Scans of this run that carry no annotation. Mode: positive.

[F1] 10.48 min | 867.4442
(155.117,61)
(267.124,63)
(283.126,1000)
(284.129,264)
(285.138,60)
(289.084,51)
(297.179,51)
(327.198,63)
(356.142,122)
(422.175,67)
(423.237,83)
(466.242,86)
(484.276,75)
(539.227,66)
(551.313,84)
(667.337,59)
(721.343,66)
(867.434,60)

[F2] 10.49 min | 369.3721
(97.089,24)
(98.058,47)
(100.071,23)
(110.091,29)
(111.070,23)
(120.045,30)
(132.043,40)
(143.082,32)
(220.167,23)
(222.184,56)
(224.199,60)
(224.236,80)
(243.119,23)
(268.261,601)
(269.266,63)
(324.325,1000)
(325.328,279)
(326.326,29)

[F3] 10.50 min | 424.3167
(99.079,401)
(136.056,383)
(157.117,1000)
(171.014,303)
(172.072,493)
(186.111,309)
(215.116,475)
(223.084,340)
(288.234,319)
(293.214,401)
(304.113,404)
(351.234,383)
(367.173,401)
(381.284,404)
(389.218,380)
(395.229,303)
(405.207,733)
(406.787,383)

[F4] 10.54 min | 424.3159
(97.065,473)
(136.067,429)
(136.110,582)
(157.120,1000)
(164.116,549)
(228.174,382)
(234.179,473)
(266.131,451)
(292.275,404)
(294.247,553)
(306.179,560)
(325.233,800)
(338.230,447)
(342.251,440)
(363.242,698)
(367.229,451)
(395.219,604)
(405.217,425)

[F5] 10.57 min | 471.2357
(162.053,375)
(163.057,79)
(170.018,66)
(184.035,336)
(196.058,118)
(202.042,99)
(208.206,53)
(292.185,510)
(293.187,49)
(310.199,1000)
(311.201,165)
(339.241,179)
(351.245,52)
(381.245,65)
(419.264,48)
(439.216,43)
(469.199,94)
(469.410,45)

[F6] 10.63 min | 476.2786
(188.090,171)
(201.100,154)
(213.099,320)
(228.126,300)
(232.212,204)
(241.136,301)
(251.163,219)
(294.169,133)
(326.235,136)
(329.257,708)
(330.259,229)
(331.130,184)
(332.134,136)
(349.227,188)
(365.217,199)
(432.203,188)
(458.278,1000)
(459.283,342)

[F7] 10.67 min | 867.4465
(138.088,38)
(154.084,32)
(156.101,36)
(165.100,50)
(166.084,35)
(183.108,43)
(201.123,23)
(283.127,1000)
(284.129,153)
(356.133,41)
(357.139,25)
(466.243,30)
(467.252,24)
(484.222,27)
(484.265,71)
(649.335,25)
(667.343,156)
(668.358,53)

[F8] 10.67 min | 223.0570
(107.083,101)
(129.943,90)
(133.012,117)
(138.083,79)
(152.013,71)
(169.014,104)
(180.081,80)
(180.983,85)
(190.999,560)
(191.995,190)
(196.206,95)
(197.097,74)
(206.806,75)
(207.032,1000)
(208.025,249)
(209.012,731)
(210.007,269)
(211.007,89)

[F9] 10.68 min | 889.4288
(163.107,507)
(165.069,502)
(175.118,555)
(217.104,560)
(252.196,502)
(263.095,578)
(278.195,550)
(425.199,635)
(426.758,493)
(447.215,531)
(452.271,517)
(469.235,645)
(483.267,901)
(520.204,517)
(575.251,560)
(656.286,507)
(725.649,517)
(887.461,1000)

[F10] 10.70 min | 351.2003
(161.082,72)
(182.059,69)
(182.084,89)
(195.091,1000)
(196.099,120)
(208.204,65)
(221.076,68)
(222.073,62)
(223.085,946)
(224.092,226)
(235.084,318)
(236.092,111)
(260.202,61)
(288.229,64)
(291.198,68)
(307.210,136)
(308.211,66)
(316.234,96)

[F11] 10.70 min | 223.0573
(112.075,73)
(137.130,76)
(141.935,74)
(144.918,132)
(149.021,203)
(150.025,82)
(151.025,96)
(152.018,90)
(165.145,111)
(171.045,103)
(191.002,732)
(191.993,203)
(192.992,76)
(207.030,1000)
(208.029,124)
(209.010,571)
(210.014,133)
(217.183,83)

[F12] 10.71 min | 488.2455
(117.088,106)
(136.060,157)
(162.056,126)
(172.073,145)
(201.113,108)
(223.098,125)
(280.232,135)
(339.127,105)
(339.256,146)
(353.208,117)
(356.137,1000)
(356.214,152)
(357.141,250)
(444.346,255)
(445.271,595)
(485.280,123)
(486.270,144)
(486.428,162)

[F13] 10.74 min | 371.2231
(112.070,176)
(130.063,158)
(132.043,1000)
(136.057,243)
(148.038,167)
(154.091,161)
(158.056,317)
(202.120,135)
(204.175,137)
(222.184,659)
(224.197,487)
(225.101,216)
(225.202,169)
(228.180,136)
(243.112,258)
(324.327,153)
(353.220,154)
(355.228,170)

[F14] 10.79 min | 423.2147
(146.058,48)
(184.079,46)
(234.182,47)
(237.102,40)
(260.201,166)
(261.204,45)
(264.084,63)
(265.097,39)
(275.191,41)
(339.239,65)
(378.231,47)
(378.254,53)
(378.300,44)
(379.228,41)
(405.247,486)
(406.257,65)
(421.245,73)
(423.221,1000)

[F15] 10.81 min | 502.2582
(263.114,205)
(289.093,192)
(303.112,148)
(328.139,207)
(337.221,119)
(356.137,559)
(357.143,191)
(367.126,143)
(368.138,594)
(369.142,183)
(373.188,586)
(374.189,103)
(380.137,121)
(381.144,135)
(438.253,198)
(466.247,1000)
(467.251,344)
(499.238,198)

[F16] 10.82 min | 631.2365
(136.058,29)
(303.993,38)
(316.004,33)
(339.240,37)
(356.141,72)
(373.017,51)
(402.088,34)
(498.121,37)
(499.112,66)
(501.111,83)
(515.120,49)
(516.119,114)
(517.117,69)
(518.123,112)
(519.125,62)
(520.123,38)
(628.254,239)
(629.250,1000)

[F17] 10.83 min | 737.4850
(100.034,23)
(117.087,34)
(154.083,37)
(165.101,48)
(166.086,19)
(183.111,58)
(198.015,18)
(283.127,1000)
(284.129,159)
(335.217,17)
(353.257,243)
(354.262,71)
(407.219,17)
(425.241,21)
(518.346,23)
(519.341,19)
(629.247,17)
(735.489,24)

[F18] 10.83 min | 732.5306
(115.070,102)
(117.090,337)
(175.127,130)
(177.116,56)
(233.173,394)
(283.128,1000)
(340.239,60)
(351.243,60)
(353.219,68)
(353.255,484)
(383.231,63)
(465.237,60)
(484.251,53)
(627.242,71)
(631.254,103)
(713.505,91)
(714.496,63)
(715.519,66)

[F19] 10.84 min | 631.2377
(231.921,28)
(300.995,27)
(303.998,29)
(319.006,41)
(353.258,46)
(356.142,28)
(371.017,30)
(389.031,31)
(419.022,32)
(499.110,69)
(501.111,101)
(515.119,28)
(516.117,97)
(517.120,107)
(518.117,136)
(519.126,36)
(628.250,267)
(629.251,1000)

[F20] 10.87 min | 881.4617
(156.097,77)
(165.095,172)
(183.113,125)
(283.125,1000)
(284.128,224)
(356.135,90)
(369.166,67)
(417.225,72)
(423.214,111)
(424.200,69)
(445.261,92)
(459.279,89)
(498.276,223)
(509.264,70)
(631.253,145)
(681.367,180)
(682.365,92)
(863.456,71)

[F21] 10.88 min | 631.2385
(316.012,27)
(356.139,123)
(357.142,26)
(373.019,29)
(402.084,33)
(481.109,32)
(483.106,36)
(499.114,83)
(500.114,66)
(501.115,121)
(515.118,43)
(516.118,118)
(517.124,108)
(518.121,130)
(519.122,69)
(520.125,28)
(628.253,235)
(629.250,1000)

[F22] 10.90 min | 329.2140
(108.082,116)
(110.094,128)
(136.059,347)
(136.109,1000)
(137.115,336)
(179.164,683)
(182.187,239)
(185.067,117)
(209.116,117)
(210.218,554)
(211.203,359)
(212.140,193)
(214.108,124)
(218.156,360)
(236.164,167)
(240.122,219)
(311.209,945)
(312.215,131)

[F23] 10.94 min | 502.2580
(132.044,32)
(211.082,31)
(213.101,30)
(223.083,161)
(224.092,117)
(225.100,48)
(272.094,28)
(273.097,28)
(327.110,42)
(328.144,338)
(329.148,39)
(339.109,25)
(356.138,1000)
(357.140,247)
(358.145,32)
(368.137,39)
(369.146,25)
(466.251,69)

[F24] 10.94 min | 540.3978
(115.073,138)
(117.087,144)
(157.120,1000)
(158.124,158)
(196.071,99)
(198.081,84)
(206.094,84)
(215.167,92)
(235.112,83)
(251.182,189)
(252.176,95)
(254.190,239)
(258.190,89)
(339.239,172)
(351.246,90)
(353.254,87)
(368.137,128)
(499.251,89)

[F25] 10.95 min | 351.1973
(112.072,32)
(136.111,30)
(138.016,35)
(194.087,39)
(195.088,850)
(196.086,83)
(199.118,41)
(221.065,95)
(222.186,46)
(223.085,1000)
(224.085,85)
(225.092,60)
(234.222,35)
(235.089,48)
(283.191,31)
(290.205,49)
(337.221,47)
(349.206,50)

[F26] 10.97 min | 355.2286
(136.111,78)
(192.174,172)
(193.182,57)
(210.221,62)
(226.158,185)
(234.184,61)
(238.107,70)
(239.115,150)
(240.122,50)
(244.168,106)
(253.128,112)
(309.231,218)
(310.234,48)
(325.227,79)
(327.241,130)
(337.227,1000)
(338.230,335)
(339.233,58)

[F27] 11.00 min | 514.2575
(237.101,74)
(251.115,181)
(321.227,82)
(340.143,75)
(356.137,223)
(357.144,102)
(368.137,1000)
(369.142,258)
(370.149,71)
(380.136,395)
(381.140,113)
(394.154,105)
(398.145,115)
(466.248,164)
(468.267,70)
(478.248,210)
(496.258,358)
(497.260,179)

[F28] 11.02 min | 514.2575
(132.042,74)
(237.102,104)
(251.116,75)
(328.142,103)
(340.142,140)
(356.137,278)
(357.145,85)
(368.138,1000)
(369.140,238)
(380.137,380)
(381.143,177)
(394.152,93)
(398.147,115)
(466.249,117)
(478.248,178)
(480.259,133)
(496.255,373)
(497.260,130)

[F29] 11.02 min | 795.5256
(337.232,1000)
(389.243,763)
(481.248,646)
(525.223,799)
(629.248,770)

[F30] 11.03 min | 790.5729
(117.088,1000)
(133.086,98)
(175.131,610)
(233.170,460)
(245.088,104)
(261.143,86)
(291.216,219)
(339.253,112)
(353.262,92)
(383.228,87)
(404.233,82)
(498.258,121)
(521.259,102)
(629.246,151)
(631.265,115)
(671.243,105)
(787.514,82)
(788.566,81)

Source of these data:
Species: Pseudoalteromonas sp. with Aspergillus fumigatus
Instrument: maXis
Treatment: co-culture with Aspergillus fumigatus
Strain: CO133X
Extract: ethyl acetate
Medium: M1 agar
Project: Pseudoalteromonas sp. genome mining.
Repository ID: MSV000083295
